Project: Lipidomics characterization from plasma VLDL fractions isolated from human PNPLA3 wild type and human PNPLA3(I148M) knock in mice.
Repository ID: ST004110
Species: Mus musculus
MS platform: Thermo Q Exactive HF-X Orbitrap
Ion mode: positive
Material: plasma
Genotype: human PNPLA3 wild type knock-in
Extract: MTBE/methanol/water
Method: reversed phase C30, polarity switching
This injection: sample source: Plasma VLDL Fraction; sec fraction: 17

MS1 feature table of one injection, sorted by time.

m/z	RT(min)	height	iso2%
440.3139	25.15	1.7e5	-
249.0961	25.15	1.6e5	-
333.1880	25.17	3.9e5	-
679.6352	25.17	2.5e5	-
1040.0462	25.17	2.4e5	-
744.6743	25.17	2.0e5	-
257.1144	25.17	1.5e5	-
1037.0908	25.18	2.0e5	-
235.1916	25.18	1.6e5	-
432.2381	25.20	2.1e5	-
1124.1384	25.20	1.7e5	-
542.4267	25.20	1.6e5	-
360.3234	25.20	1.6e5	-
437.1934	25.21	3.1e5	-
787.6874	25.21	2.4e5	-
941.9680	25.21	2.2e5	-
1044.0312	25.21	2.0e5	-
705.5906	25.21	2.0e5	-
998.0290	25.21	2.0e5	-
518.2599	25.21	1.7e5	-
739.7038	25.21	1.6e5	-
610.5959	25.21	1.6e5	-
589.6033	25.21	1.6e5	-
841.8853	25.21	1.5e5	-
365.1359	25.23	2.8e5	-
719.6500	25.23	2.4e5	-
210.0849	25.23	2.2e5	-
421.3518	25.23	2.0e5	-
278.1601	25.23	1.9e5	-
483.2719	25.23	1.8e5	-
1007.0471	25.23	1.6e5	-
705.6941	25.23	1.5e5	-
201.1597	25.27	3.8e5	-
207.0852	25.28	3.8e5	-
248.1868	25.28	2.6e5	-
311.2078	25.28	2.3e5	-
270.1424	25.28	2.3e5	-
220.1057	25.28	2.2e5	-
658.5108	25.28	1.8e5	-
443.3345	25.30	5.1e5	-
214.1299	25.30	4.7e5	-
341.2660	25.30	4.5e5	-
309.2279	25.30	3.9e5	-
243.1089	25.30	3.7e5	-
271.1763	25.30	3.3e5	-
248.1120	25.30	3.0e5	-
320.1463	25.30	2.8e5	-
279.1440	25.30	2.5e5	-
313.1167	25.30	2.4e5	-
369.2977	25.30	2.4e5	-
210.0985	25.30	2.1e5	-
343.2458	25.30	1.9e5	-
425.2872	25.30	1.9e5	-
321.2644	25.30	1.8e5	-
323.2442	25.30	1.6e5	-
255.0750	25.31	5.2e5	-
277.1403	25.31	5.2e5	-
297.1220	25.31	4.7e5	-
243.1452	25.31	4.6e5	-
241.0696	25.31	3.9e5	-
385.2923	25.31	3.8e5	-
244.1404	25.31	3.8e5	-
207.1492	25.31	3.7e5	-
228.1456	25.31	3.4e5	-
281.1595	25.31	3.4e5	-
249.1334	25.31	3.1e5	-
457.2770	25.31	3.0e5	-
316.1724	25.31	2.8e5	-
335.1442	25.31	2.7e5	-
276.1567	25.31	2.6e5	-
204.1241	25.31	2.5e5	-
373.1832	25.31	1.7e5	-
295.2128	25.33	4.8e5	-
361.2327	25.33	4.8e5	-
415.3033	25.33	4.7e5	-
235.1186	25.33	3.9e5	-
240.1080	25.33	3.7e5	-
282.1174	25.33	3.4e5	-
210.1602	25.33	3.4e5	-
331.2090	25.33	3.0e5	-
218.1263	25.33	3.0e5	-
293.2698	25.33	2.5e5	-
263.2229	25.33	2.5e5	-
343.2341	25.33	2.2e5	-
248.0454	25.33	2.2e5	-
413.3234	25.33	2.2e5	-
279.1815	25.34	4.6e5	-
258.1560	25.34	4.2e5	-
296.1330	25.34	3.8e5	-
330.1883	25.34	3.7e5	-
231.1351	25.34	3.5e5	-
263.1496	25.34	3.5e5	-
336.1775	25.34	3.2e5	-
276.1452	25.34	3.2e5	-
241.1295	25.34	3.2e5	-
256.1404	25.34	2.8e5	-
307.2127	25.34	2.7e5	-
252.1085	25.34	2.7e5	-
305.1572	25.34	2.7e5	-
247.0778	25.34	2.6e5	-
